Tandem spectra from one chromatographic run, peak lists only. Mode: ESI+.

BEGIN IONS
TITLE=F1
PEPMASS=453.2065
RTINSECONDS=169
86.1021 5
102.0595 5
110.0744 6
120.0843 55
129.1047 12
136.0797 7
147.1163 5
156.0794 7
169.0980 5
175.1203 15
177.1033 100
178.1069 14
183.1509 5
191.1211 5
205.0977 35
206.1030 5
215.1374 5
229.1523 5
255.1457 29
272.1704 12
276.1302 5
343.2083 27
END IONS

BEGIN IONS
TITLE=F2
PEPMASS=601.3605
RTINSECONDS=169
110.0754 18
129.1036 32
171.1155 17
173.1295 21
187.1066 22
197.1275 20
201.0910 18
201.1266 31
203.1066 19
204.1333 24
211.1110 17
214.1196 32
228.1345 100
244.0905 25
244.1293 22
258.1053 22
285.1539 58
315.1295 48
374.2396 31
414.2019 18
428.2110 19
601.3663 47
END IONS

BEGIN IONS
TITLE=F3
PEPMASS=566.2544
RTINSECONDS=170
86.1030 9
102.0597 20
110.0729 8
129.0698 7
136.0789 17
147.0770 12
187.1083 19
201.0876 100
202.0905 10
211.1453 7
215.1377 8
219.1003 19
229.1538 8
244.1332 10
245.1080 7
258.1067 16
302.1279 7
365.1909 9
493.2555 9
521.7261 7
563.3209 11
564.3021 12
END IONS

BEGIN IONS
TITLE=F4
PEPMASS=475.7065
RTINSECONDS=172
86.1024 18
120.0843 100
129.1053 47
147.1151 33
169.1355 65
187.1115 20
197.1296 29
199.1803 21
201.1233 34
213.1248 23
215.1031 33
215.1386 52
217.1343 32
229.1180 22
231.0974 17
243.1353 46
245.1279 27
249.1065 17
261.1424 21
262.1399 77
377.1636 22
402.1762 22
END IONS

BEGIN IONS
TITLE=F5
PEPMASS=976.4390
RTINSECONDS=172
203.1063 3
204.0816 3
217.1174 3
255.1399 3
272.1702 4
328.1377 3
341.1852 3
341.2224 3
343.2054 5
445.1996 4
458.2378 3
532.2141 15
533.2264 6
570.2107 3
617.3532 4
740.3043 3
946.1558 3
973.5016 3
974.4315 3
974.4753 5
974.5309 4
976.4493 100
END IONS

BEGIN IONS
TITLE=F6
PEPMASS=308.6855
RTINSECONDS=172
84.0860 24
86.1012 19
110.0758 43
120.0830 34
129.1053 100
130.0555 13
130.0877 16
136.0795 29
147.1161 28
156.0774 31
159.1007 15
175.1192 22
188.0729 38
195.1074 18
197.1270 12
199.1129 14
200.1763 12
215.1386 15
240.1276 12
243.1409 15
255.1477 19
299.2110 15
END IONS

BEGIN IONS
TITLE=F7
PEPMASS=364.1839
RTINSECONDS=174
86.1028 35
102.0601 42
110.0761 53
116.0772 18
120.0843 67
129.1036 52
130.0526 21
136.0795 30
141.1035 26
147.1167 21
156.0791 22
158.0989 37
159.0898 23
167.0851 19
175.1218 29
199.1111 22
201.1249 28
215.1391 24
217.0644 18
217.1190 100
221.1292 18
244.1663 37
END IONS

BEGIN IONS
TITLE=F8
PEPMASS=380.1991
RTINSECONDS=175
86.1002 19
110.0735 12
120.0841 8
129.1055 47
136.0791 16
150.0604 12
156.0805 7
158.1005 16
169.0963 8
173.1302 100
186.1250 12
201.1238 24
203.1203 22
213.0837 8
215.1377 14
218.1487 7
223.1569 9
229.1185 8
247.1115 21
265.0863 9
282.1514 8
283.1762 7
END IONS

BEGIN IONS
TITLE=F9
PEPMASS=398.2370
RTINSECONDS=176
86.1020 41
110.0754 11
116.0742 16
120.0845 11
129.1061 21
136.0786 13
141.1048 19
169.0973 22
175.1221 54
185.1662 20
187.1078 14
199.1815 100
200.1794 15
213.1223 18
215.1399 11
227.1042 19
227.1762 30
229.1529 22
244.1287 12
244.1657 12
341.1785 12
384.1850 27
END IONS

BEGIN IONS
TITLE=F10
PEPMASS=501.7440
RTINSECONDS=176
86.1018 17
129.1069 19
169.0981 18
171.1140 20
173.1306 21
187.1102 15
200.1055 15
201.0863 22
201.1239 29
215.1391 45
217.0830 65
218.1131 24
229.1527 13
232.1366 15
242.1499 20
244.1648 21
245.0772 100
259.0930 21
268.1635 15
286.1420 17
416.2583 16
499.2861 19
END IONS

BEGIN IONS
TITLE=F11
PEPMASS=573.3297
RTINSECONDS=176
129.1091 41
175.1196 81
183.1491 33
185.0928 98
185.1262 33
185.1674 38
186.0925 31
187.1089 92
197.1307 33
201.0862 34
201.1244 51
203.1024 31
213.1604 34
215.1009 33
215.1406 85
217.0827 43
227.1749 32
228.1331 33
229.1194 63
229.1534 100
259.1412 54
298.1780 38
END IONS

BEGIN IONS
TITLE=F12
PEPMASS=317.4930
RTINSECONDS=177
84.0867 7
86.1020 26
110.0763 100
111.0769 10
118.0930 5
129.1060 9
131.0853 30
136.0871 7
156.0797 34
157.1368 9
159.1158 8
166.0634 10
173.1299 8
175.0726 6
181.1089 19
201.1239 12
205.1190 7
209.1039 20
223.1552 8
227.1134 14
234.1244 5
251.1520 9
END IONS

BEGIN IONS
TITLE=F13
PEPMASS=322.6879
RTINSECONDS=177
84.0843 16
86.1016 51
110.0752 20
116.0742 13
120.0874 16
129.1057 36
136.0778 22
141.1021 12
156.0755 17
158.0937 41
159.0925 18
172.1106 15
173.0925 10
175.1187 45
183.1122 24
184.1139 10
201.1235 100
215.1148 43
229.1194 25
232.1362 14
286.1508 31
303.1764 23
END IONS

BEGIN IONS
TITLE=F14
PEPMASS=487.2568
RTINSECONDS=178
86.1030 31
129.1052 47
143.1219 44
171.1159 56
173.1296 36
197.1324 39
201.1235 59
203.1043 48
215.1389 37
225.1259 33
229.1201 100
229.1564 32
231.0960 37
242.1519 68
243.1342 90
244.1320 60
245.1140 33
258.1077 31
272.1252 68
300.1541 52
303.0998 33
355.1953 35
END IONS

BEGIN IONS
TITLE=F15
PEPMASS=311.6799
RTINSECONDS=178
84.0865 13
86.1017 23
103.0577 7
120.0845 100
121.0868 12
128.1104 16
129.1054 46
130.0890 13
136.0800 7
147.1163 25
165.1037 45
173.1302 81
174.1327 7
186.0916 8
239.1480 11
240.1338 10
242.0799 9
257.1602 25
258.1447 33
259.1082 8
275.1703 7
276.1343 13
END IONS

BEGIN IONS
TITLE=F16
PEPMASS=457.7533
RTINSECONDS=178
86.1010 12
129.1061 11
136.0799 12
148.0627 6
175.1214 12
185.1657 16
197.1285 6
199.1820 15
201.1253 6
213.1603 16
215.1395 100
216.1435 10
227.1022 11
227.1747 16
229.1241 6
229.1561 10
230.1146 7
232.1288 8
243.1343 43
244.1359 8
247.1274 6
272.1593 16
END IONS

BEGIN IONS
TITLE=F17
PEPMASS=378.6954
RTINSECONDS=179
86.1013 16
102.0588 9
110.0751 38
129.1065 10
131.0845 12
136.0772 7
150.0623 10
156.0790 100
157.0815 10
159.0829 9
173.1299 46
183.1151 13
189.0870 13
201.1261 27
217.0828 15
229.1206 7
251.1516 9
255.1461 8
265.0831 6
269.1593 30
270.1516 7
312.1542 9
END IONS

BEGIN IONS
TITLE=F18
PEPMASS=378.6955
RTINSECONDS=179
84.0855 9
86.1007 22
110.0751 50
116.0754 8
120.0840 13
129.1050 21
131.0868 11
136.0804 9
147.1148 8
150.0614 10
156.0788 100
173.1312 35
175.1217 8
183.1132 17
189.0876 8
200.1299 11
201.1243 19
217.0839 14
247.1138 8
251.1503 8
265.0843 8
269.1598 29
END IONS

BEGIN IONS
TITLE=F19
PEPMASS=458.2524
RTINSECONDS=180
86.1002 15
129.1063 28
136.0775 19
147.0786 14
157.1367 22
173.1288 39
183.1510 15
185.1652 17
186.1221 23
187.1075 20
197.1305 16
199.1822 25
201.1250 47
215.1390 71
228.1346 17
229.1177 22
229.1554 100
230.1152 20
231.0995 51
243.1323 23
244.1299 14
260.1532 15
END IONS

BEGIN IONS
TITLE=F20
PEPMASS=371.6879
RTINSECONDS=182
86.1015 19
110.0752 48
120.0838 3
129.1048 11
131.0839 46
156.0785 100
157.0813 8
157.1359 10
159.0780 9
173.1285 6
178.1360 4
183.1149 5
201.1242 8
203.0673 6
251.1481 6
269.1598 21
298.1349 10
316.1492 12
END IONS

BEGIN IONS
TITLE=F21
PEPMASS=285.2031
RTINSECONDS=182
84.0855 16
86.1021 14
110.0752 9
112.0873 4
120.0836 7
129.1041 41
130.0882 31
131.0897 5
147.1151 67
148.1156 5
175.1187 7
183.1528 8
185.1640 10
199.1834 8
209.1299 11
211.1394 4
226.1517 16
227.1390 7
227.1687 4
244.1646 100
245.1689 15
272.1670 5
END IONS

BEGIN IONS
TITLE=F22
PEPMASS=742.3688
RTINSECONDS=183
86.1020 9
110.0766 19
129.1042 14
156.0789 81
157.0800 8
215.1401 8
230.1165 7
269.1590 44
272.1612 13
298.1367 9
316.1535 15
325.1845 7
343.1167 9
384.1869 12
453.2097 7
456.2044 16
471.2227 16
474.2158 21
558.2464 14
584.3027 10
724.3571 12
742.3712 100
END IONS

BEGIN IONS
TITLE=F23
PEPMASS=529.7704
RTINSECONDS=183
86.1011 16
129.1058 19
131.1219 15
169.0997 21
186.1256 16
187.1078 24
201.1252 27
203.1029 20
211.1428 15
215.1411 24
216.1004 16
225.1240 16
229.1210 17
229.1547 100
230.1560 15
231.0963 26
242.1497 49
244.1284 18
247.1104 15
300.1552 14
300.1907 20
318.1461 30
END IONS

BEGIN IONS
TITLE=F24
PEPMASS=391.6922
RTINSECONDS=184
86.1013 52
102.0602 18
110.0753 84
120.0849 37
129.1037 43
143.1193 28
150.0614 18
156.0782 36
167.0843 27
173.1282 17
181.1019 20
185.1658 34
201.1190 21
215.1382 39
235.0826 21
252.1093 26
261.0892 22
269.1609 28
279.1327 100
280.1365 21
366.1790 20
383.2032 23
END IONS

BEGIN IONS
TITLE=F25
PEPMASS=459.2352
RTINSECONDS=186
86.1016 70
110.0751 32
120.0832 48
129.1055 50
147.0777 31
171.1137 31
173.1299 58
175.1204 27
185.1652 28
186.1257 23
187.1092 34
201.1238 100
203.1057 33
213.1617 21
215.1402 28
229.1196 41
229.1533 65
235.1167 27
243.1321 25
245.1135 60
260.1647 30
261.1447 22
END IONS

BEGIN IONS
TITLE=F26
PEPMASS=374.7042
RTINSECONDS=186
86.1015 31
104.0546 24
110.0760 33
120.0837 27
129.1051 62
130.0890 16
136.0792 46
143.1212 51
147.1165 60
159.0939 16
164.1094 16
166.0656 18
171.1143 21
173.1292 31
183.1510 81
186.1269 20
187.1440 15
211.1428 34
226.1546 19
244.1648 100
263.1399 16
323.1914 22
END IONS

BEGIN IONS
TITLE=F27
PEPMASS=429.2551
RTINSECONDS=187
86.1027 100
110.0788 19
120.0834 27
129.1049 43
136.0792 21
143.1214 36
147.1133 27
156.0795 24
171.1147 22
173.1306 40
183.1144 21
185.1653 20
187.1093 25
197.1324 19
200.1385 40
201.1226 38
212.1025 80
213.0906 20
228.1331 30
229.1179 22
246.1798 25
311.1763 23
END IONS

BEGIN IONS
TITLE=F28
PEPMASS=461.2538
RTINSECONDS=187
86.1013 57
110.0758 35
120.0846 67
129.1047 45
130.0534 28
136.0781 26
156.0792 35
171.1155 36
173.1305 37
187.1082 50
199.1804 57
201.1246 100
203.1036 30
213.0881 25
215.1397 35
217.0770 35
217.1248 31
229.1172 41
243.1331 57
245.1133 27
261.1420 25
312.1555 28
END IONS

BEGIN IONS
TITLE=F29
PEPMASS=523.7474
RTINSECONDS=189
118.0905 36
120.0841 86
127.0883 53
136.0779 32
175.0932 78
187.1092 38
187.1464 29
201.1248 59
203.0868 46
211.1446 36
213.1622 36
215.1395 38
217.1190 37
228.1354 39
229.1210 83
229.1555 53
231.0970 64
235.1062 33
259.0933 35
263.1042 39
277.1178 100
293.1127 82
END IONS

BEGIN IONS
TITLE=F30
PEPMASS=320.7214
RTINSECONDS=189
84.0857 13
86.1014 20
101.1118 3
120.0847 5
129.1051 27
130.0893 26
143.1198 55
144.1229 6
147.1147 61
148.1162 5
171.1143 6
183.1494 4
185.1654 17
199.1808 16
209.1284 7
213.1591 5
226.1553 17
227.1385 3
227.1732 5
244.1650 100
245.1673 17
END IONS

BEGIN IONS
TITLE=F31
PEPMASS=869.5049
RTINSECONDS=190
227.1047 4
228.1060 3
229.1533 3
243.1355 6
263.1345 3
301.1471 3
314.1873 3
318.1721 10
340.1816 10
377.1418 5
426.2369 3
431.2612 7
454.2353 8
455.2185 4
513.2551 3
640.3288 6
657.2902 3
657.3508 47
658.3636 14
659.3498 5
867.3963 4
869.5066 100
END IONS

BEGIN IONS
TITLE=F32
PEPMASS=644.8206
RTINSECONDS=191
186.0870 12
197.0923 25
214.1187 93
232.1399 30
272.1588 100
273.1624 18
285.1545 43
301.1093 11
345.2204 13
371.2248 14
383.1555 12
400.1828 23
416.2570 12
430.1573 18
512.1981 14
529.2205 36
602.3248 26
628.2882 18
641.4368 16
642.3764 46
642.4362 11
644.8270 15
END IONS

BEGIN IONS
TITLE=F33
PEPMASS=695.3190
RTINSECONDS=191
129.1076 30
156.0803 23
171.1152 30
175.1081 36
203.1012 49
215.1386 27
242.1115 32
257.1247 21
260.1228 93
341.1815 23
345.2105 85
364.1879 21
373.2078 100
413.2176 23
422.1595 58
433.1949 23
454.2592 23
472.2762 52
521.2163 64
692.3499 34
693.3234 49
693.3503 50
END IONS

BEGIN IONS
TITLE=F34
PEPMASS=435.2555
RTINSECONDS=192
86.1014 46
102.0586 12
110.0752 17
120.0841 32
129.1052 40
136.0780 15
155.0824 28
185.1663 100
186.1244 12
186.1681 13
199.1083 39
204.1350 46
213.1592 16
215.1396 38
227.1032 68
263.1384 33
283.1379 14
301.1492 20
318.1773 41
329.1800 15
340.1854 20
431.2593 40
END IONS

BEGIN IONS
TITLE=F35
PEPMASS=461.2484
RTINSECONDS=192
86.1020 76
110.0752 56
120.0847 83
129.1056 90
136.0778 36
156.0793 70
157.1374 100
171.1141 37
173.1286 53
185.1666 57
187.1083 52
187.1447 54
201.1239 92
213.1582 40
215.1375 32
216.0961 40
229.1190 59
230.0773 37
247.1145 50
263.1395 44
310.1472 32
344.1180 34
END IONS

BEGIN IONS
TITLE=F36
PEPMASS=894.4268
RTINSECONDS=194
195.0893 7
215.1386 4
244.1288 18
245.1342 4
308.1690 12
423.2002 6
520.2083 5
538.2274 21
539.2299 6
606.2986 4
623.3131 12
624.3204 4
633.3104 4
651.3071 80
652.3099 29
653.3269 4
700.3495 5
876.4132 4
891.4159 4
892.3723 3
892.4520 4
894.4329 100
END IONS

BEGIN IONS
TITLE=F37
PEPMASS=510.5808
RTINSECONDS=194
86.1011 6
110.0737 5
116.0741 4
136.0783 22
169.0984 16
175.1193 9
185.1655 5
199.1801 9
213.1235 100
214.1267 13
215.1380 8
227.1758 13
229.1536 5
244.1295 4
284.1589 20
286.1392 4
298.2079 7
304.1613 7
417.2421 7
488.2789 16
489.2803 4
493.2505 5
END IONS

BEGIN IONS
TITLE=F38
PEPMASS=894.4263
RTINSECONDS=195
171.1176 4
187.1058 7
195.0860 9
215.1412 5
243.1340 5
244.1280 14
260.1957 4
308.1677 12
315.1589 4
323.1715 4
399.2289 4
470.2359 4
538.2228 24
623.3082 13
624.3251 4
633.2949 5
651.3080 83
652.3112 28
653.3198 7
891.4470 5
892.4194 9
894.4288 100
END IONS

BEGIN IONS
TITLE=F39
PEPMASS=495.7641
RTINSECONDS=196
86.1023 48
102.0595 43
120.0831 55
129.1063 49
136.0792 61
143.1215 76
169.1362 42
171.1157 60
173.0907 39
197.1296 42
201.0877 40
201.1257 37
215.1388 100
229.1542 39
230.1138 42
243.1339 37
277.1172 57
295.1611 41
329.1820 40
331.1633 38
493.2006 87
493.2813 72
END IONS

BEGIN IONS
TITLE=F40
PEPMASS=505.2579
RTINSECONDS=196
86.1006 19
120.0835 9
129.1052 37
132.1057 9
133.0624 16
143.1199 12
159.0944 10
187.1081 11
197.1285 13
213.0882 14
215.1396 41
216.1378 8
229.1546 12
231.0944 8
243.1334 100
244.1092 11
244.1333 21
245.1158 11
261.1429 16
263.1396 15
312.1562 10
372.1740 15
END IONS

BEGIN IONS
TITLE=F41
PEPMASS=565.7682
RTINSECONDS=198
86.1014 33
120.0835 34
143.1224 24
159.0822 33
173.1293 26
187.0714 51
189.1234 52
201.1246 41
214.1185 29
215.1391 27
229.1188 33
229.1559 22
235.1062 48
244.0912 26
245.0794 25
263.1038 32
265.1543 31
268.1632 20
279.1331 43
302.0961 100
421.1673 30
529.2275 20
END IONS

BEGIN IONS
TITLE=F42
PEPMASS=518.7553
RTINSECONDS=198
86.1021 34
110.0723 16
120.0847 15
129.1057 44
136.0790 21
147.0800 22
155.0830 19
157.1350 28
173.1296 15
185.1311 30
199.1101 16
200.1394 17
201.1236 63
203.0678 21
203.1047 29
215.1377 29
229.1189 24
243.1340 21
244.1285 100
245.1290 16
263.1396 25
273.1186 27
END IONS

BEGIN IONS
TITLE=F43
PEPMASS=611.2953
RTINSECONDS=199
120.0848 3
147.0774 3
155.0834 9
173.1295 4
186.0866 6
187.1099 5
201.1228 12
229.1197 4
244.1282 100
245.1311 12
257.1211 3
314.2024 4
410.1867 4
424.2525 4
522.2413 4
END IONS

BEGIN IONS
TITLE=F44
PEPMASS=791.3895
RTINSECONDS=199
129.1058 8
147.0812 10
169.1009 8
183.1499 24
186.1234 19
201.1244 8
211.1467 33
214.1196 18
229.1501 12
244.1301 11
293.1152 17
311.1707 9
368.1414 24
374.2057 27
503.2490 24
578.2804 100
579.2868 34
580.2783 7
587.3086 12
588.3135 7
789.4177 8
791.3994 23
END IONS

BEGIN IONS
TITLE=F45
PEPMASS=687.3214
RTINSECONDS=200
136.0761 22
147.0780 17
171.1152 18
187.1173 23
203.1064 24
215.1410 18
229.1196 25
229.1472 21
230.1246 16
248.1263 20
260.1283 23
261.1478 58
279.1338 16
339.2060 17
373.2075 28
440.2541 31
458.2609 72
459.2529 27
472.2792 32
517.2462 22
685.3973 100
685.4711 30
END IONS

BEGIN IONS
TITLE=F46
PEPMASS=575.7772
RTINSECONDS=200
129.1001 16
155.0865 26
185.1300 16
187.1115 15
201.0889 13
201.1283 24
214.1229 12
215.1160 15
215.1429 20
228.1409 19
229.1276 17
229.1576 24
231.1028 22
242.1570 13
243.1373 30
244.1317 100
245.1312 22
263.1412 16
279.1377 37
314.1725 31
347.1940 13
390.1935 12
END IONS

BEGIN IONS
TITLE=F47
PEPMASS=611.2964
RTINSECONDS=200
120.0857 3
129.1055 3
155.0836 7
186.0894 8
187.1091 6
201.1230 5
202.0841 3
215.1410 4
229.1538 3
244.1294 100
245.1333 12
522.2429 3
609.2800 4
END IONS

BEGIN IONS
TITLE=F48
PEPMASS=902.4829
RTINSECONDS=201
120.0818 9
229.1537 10
279.1694 23
286.1679 10
304.1494 50
314.1666 8
375.1862 40
376.1870 10
397.2074 16
415.2180 33
416.2206 8
468.2462 13
486.2581 26
487.2608 10
510.2832 10
528.3022 37
529.2970 7
571.3375 11
581.3301 24
599.3386 100
600.3400 31
902.4818 29
END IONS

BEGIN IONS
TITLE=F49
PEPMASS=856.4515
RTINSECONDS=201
129.1057 13
226.1215 14
228.1396 16
229.1540 80
244.1231 21
300.1791 13
330.1201 20
353.1937 16
414.2260 19
415.2181 26
443.2416 35
500.2503 36
517.2744 25
583.2889 17
593.2801 18
600.3232 16
610.3020 44
611.2885 31
612.2826 13
628.3156 100
629.3208 50
728.3868 14
END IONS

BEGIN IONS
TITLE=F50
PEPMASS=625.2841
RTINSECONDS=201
120.0847 16
129.1050 22
159.0906 7
183.1514 8
186.1242 8
197.1286 8
201.1222 13
207.1143 25
211.1451 10
212.0990 7
213.0878 7
215.1387 13
226.1199 9
227.1020 12
229.1160 11
229.1530 10
235.1084 24
407.1547 8
441.2264 9
540.0037 14
622.0254 100
623.0275 37
END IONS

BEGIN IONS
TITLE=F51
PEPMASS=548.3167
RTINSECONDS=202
86.1018 24
102.0599 21
129.1044 21
136.0800 30
159.0951 33
187.1089 21
197.1298 22
199.1806 100
201.0913 28
201.1232 41
203.1012 23
215.1419 43
217.0817 41
227.1768 62
229.1152 33
231.0958 25
243.1343 40
244.1661 26
258.1106 25
272.1605 26
279.1353 30
325.1868 21
END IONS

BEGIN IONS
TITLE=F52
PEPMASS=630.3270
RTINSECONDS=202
185.1308 7
187.1093 24
201.1253 17
203.0976 7
215.1393 18
228.1348 48
229.1234 15
229.1523 30
242.1466 9
243.1334 12
245.1128 100
246.1157 17
284.1252 8
284.1970 8
300.1570 8
341.2184 10
342.1950 9
343.2006 7
429.2002 7
444.2490 7
515.2744 8
628.3295 8
END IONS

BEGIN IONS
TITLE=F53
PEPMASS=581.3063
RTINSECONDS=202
129.1056 10
136.0765 11
197.1300 13
201.1239 11
203.1053 19
215.1385 100
216.1447 11
229.1201 12
243.1328 26
244.1334 10
263.1052 11
263.1416 13
286.1392 18
293.1127 19
308.1633 11
326.1695 23
379.1993 13
397.2071 12
399.2216 10
415.2157 12
563.2831 25
579.2741 11
END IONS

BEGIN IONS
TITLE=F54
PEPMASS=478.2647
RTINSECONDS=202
86.1024 54
102.0577 24
110.0754 45
120.0854 38
129.1060 97
136.0780 28
159.0936 27
185.1315 27
185.1661 92
186.1251 56
187.1078 100
199.1804 25
201.1241 41
213.1601 54
216.1001 27
217.1226 40
227.1035 39
246.0931 27
258.1436 25
277.1201 25
283.1751 54
398.2327 24
END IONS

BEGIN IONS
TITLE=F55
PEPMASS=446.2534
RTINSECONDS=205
86.1015 29
110.0754 42
120.0841 37
129.1060 25
130.0529 26
156.0777 34
169.1350 17
173.1282 47
186.1263 15
187.1128 16
195.0882 14
197.0922 14
197.1299 37
201.1237 25
213.0965 26
214.1191 100
215.1344 23
235.1107 14
244.1295 18
270.1184 36
313.1894 14
383.2023 30
END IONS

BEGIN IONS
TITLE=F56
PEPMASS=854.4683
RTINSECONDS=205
213.0869 11
215.1357 11
229.1149 12
229.1541 20
263.1434 13
286.1484 14
314.1424 17
328.1558 14
351.2034 11
425.1747 12
509.2718 18
538.2647 22
540.3077 12
555.2867 54
628.3047 13
651.3375 29
668.3687 100
669.3766 36
670.3752 20
698.3634 19
852.3903 13
854.4749 42
END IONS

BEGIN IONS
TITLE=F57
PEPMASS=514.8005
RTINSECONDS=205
120.0824 29
129.1066 21
143.0843 20
157.1358 33
173.0943 25
185.0941 21
185.1297 74
187.1094 47
201.0881 100
201.1231 37
203.1037 24
211.1442 36
215.1409 48
217.1208 29
243.1316 48
256.1656 40
261.1447 27
272.1225 47
286.1386 30
332.1811 41
385.2047 42
514.8038 53
END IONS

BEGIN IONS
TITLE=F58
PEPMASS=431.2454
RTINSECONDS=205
84.0487 19
84.0880 35
86.1016 50
110.0752 52
120.0843 100
129.1075 45
130.0662 25
136.0772 42
141.0671 20
143.1217 18
157.1385 33
159.0813 32
169.0978 19
173.1300 34
183.1521 23
185.1317 19
191.1202 34
197.1285 27
201.1240 65
217.1377 22
229.1547 96
230.1594 18
END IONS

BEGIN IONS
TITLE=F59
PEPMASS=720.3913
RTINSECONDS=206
169.0988 25
186.0848 22
201.1234 24
215.1407 22
229.1172 21
229.1515 21
242.1489 34
243.1287 25
244.1312 37
245.1339 27
261.1534 27
358.1567 24
359.1567 28
360.1371 100
368.2278 20
387.2255 34
396.2215 50
459.2089 23
566.2966 26
717.3467 59
717.3924 50
718.3876 71
END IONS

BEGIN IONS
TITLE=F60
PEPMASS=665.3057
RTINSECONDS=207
86.1034 16
147.0784 21
185.1305 20
201.1235 18
203.1032 14
215.1404 13
229.1179 100
229.1552 40
230.1207 16
245.1100 14
276.1326 24
322.1063 15
342.2007 29
417.1801 17
435.1909 20
457.2332 23
460.2563 24
542.7479 16
543.2444 19
662.3457 20
663.3046 73
665.3063 54
END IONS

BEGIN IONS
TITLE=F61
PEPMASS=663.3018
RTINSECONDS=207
86.1019 25
110.0744 42
120.0847 33
129.1069 25
136.0792 17
159.0922 23
185.1289 23
197.1332 17
199.1783 16
201.1229 65
203.1019 28
213.0887 27
215.1382 22
217.0818 16
229.1185 100
229.1568 26
230.1186 24
243.1367 31
244.0945 32
276.1314 18
342.2001 20
416.1746 21
END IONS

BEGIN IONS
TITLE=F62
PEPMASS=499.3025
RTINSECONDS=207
86.1020 8
102.0590 7
110.0749 7
120.0837 8
129.1053 24
136.0784 10
169.1350 41
171.1150 9
173.1292 7
187.1094 12
197.1292 42
201.1246 10
215.1389 7
217.1181 10
228.1319 9
254.1486 15
272.1599 100
273.1628 10
325.2182 11
343.2324 9
371.2282 8
467.2569 8
END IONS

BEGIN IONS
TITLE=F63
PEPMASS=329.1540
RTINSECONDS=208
86.1021 7
103.0578 25
110.0754 100
111.0785 9
120.0848 97
121.0876 13
129.1070 9
136.0771 7
156.0797 50
159.0902 10
162.1052 8
173.1274 10
179.0909 6
187.1066 10
207.1254 14
212.1178 8
225.0979 20
235.1178 22
243.1127 14
257.1373 15
263.0988 8
285.1372 8
END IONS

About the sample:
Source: Mus musculus
MS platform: maXis 4G
Sample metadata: extract: methanol-water (7:3); treatment: PLT bile acid gavage; material: duodenum
Study: Bile acids gavage experiment
